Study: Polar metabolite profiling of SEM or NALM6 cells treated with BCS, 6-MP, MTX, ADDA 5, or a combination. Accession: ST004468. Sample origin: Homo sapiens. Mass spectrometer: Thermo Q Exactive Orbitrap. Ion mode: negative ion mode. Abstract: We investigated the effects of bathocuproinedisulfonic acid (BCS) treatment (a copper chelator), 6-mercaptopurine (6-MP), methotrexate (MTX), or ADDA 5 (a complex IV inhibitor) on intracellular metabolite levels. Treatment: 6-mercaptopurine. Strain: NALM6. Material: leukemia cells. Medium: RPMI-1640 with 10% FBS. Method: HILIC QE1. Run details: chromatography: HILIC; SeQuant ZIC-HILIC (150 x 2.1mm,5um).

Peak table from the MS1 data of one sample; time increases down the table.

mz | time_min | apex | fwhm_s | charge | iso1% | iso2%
88.988 | 4.82 | 1.6e6 | 59 | - | - | -
212.974 | 4.82 | 1.1e6 | 14 | - | - | -
76.988 | 4.85 | 7.7e6 | 14 | - | - | -
130.087 | 4.85 | 4.6e6 | 27 | - | - | -
123.009 | 4.85 | 2.4e6 | 56 | - | - | -
137.105 | 4.85 | 2.3e6 | 21 | - | - | -
167.989 | 4.85 | 2.3e6 | 53 | - | - | -
107.992 | 4.85 | 1.8e6 | 5 | - | - | -
227.985 | 4.85 | 1.7e6 | 7 | - | - | -
215.978 | 4.85 | 1.7e6 | 21 | - | - | -
184.979 | 4.85 | 1.3e6 | 8 | - | - | -
151.994 | 4.85 | 1.1e6 | 6 | - | - | -
178.992 | 4.85 | 1.0e6 | 11 | - | - | -
211.019 | 4.85 | 8.6e5 | 11 | - | - | -
96.960 | 4.85 | 7.5e5 | 10 | - | - | -
138.002 | 4.88 | 9.8e5 | 6 | - | - | -
261.981 | 4.90 | 1.5e6 | 3 | - | - | -
148.033 | 4.90 | 6.8e5 | 13 | - | - | -
103.004 | 4.93 | 6.8e5 | 30 | - | - | -
85.004 | 4.96 | 3.2e6 | 56 | - | - | -
105.019 | 4.96 | 1.5e6 | 54 | - | - | -
88.004 | 4.96 | 1.3e6 | 48 | - | - | -
98.025 | 4.96 | 6.9e5 | 45 | - | - | -
94.981 | 4.96 | 6.9e5 | 8 | - | - | -
273.977 | 4.98 | 4.2e6 | 6 | - | - | -
275.980 | 4.98 | 4.1e6 | 3 | - | - | -
233.031 | 4.98 | 3.6e6 | 3 | - | - | -
303.975 | 4.98 | 3.4e6 | 6 | - | - | -
232.974 | 4.98 | 3.1e6 | 6 | - | - | -
277.944 | 4.98 | 3.0e6 | 2 | - | - | -
128.035 | 4.98 | 2.6e6 | 24 | - | - | -
167.005 | 4.98 | 2.5e6 | 8 | - | - | -
274.001 | 4.98 | 2.3e6 | 7 | - | - | -
261.967 | 4.98 | 2.1e6 | 2 | - | - | -
272.003 | 4.98 | 2.1e6 | 5 | - | - | -
410.961 | 4.98 | 2.0e6 | 6 | 1 | 16 | -
261.981 | 4.98 | 1.5e6 | 7 | - | - | -
107.991 | 4.98 | 1.5e6 | 10 | - | - | -
242.982 | 4.98 | 1.4e6 | 6 | - | - | -
199.010 | 4.98 | 1.3e6 | 6 | - | - | -
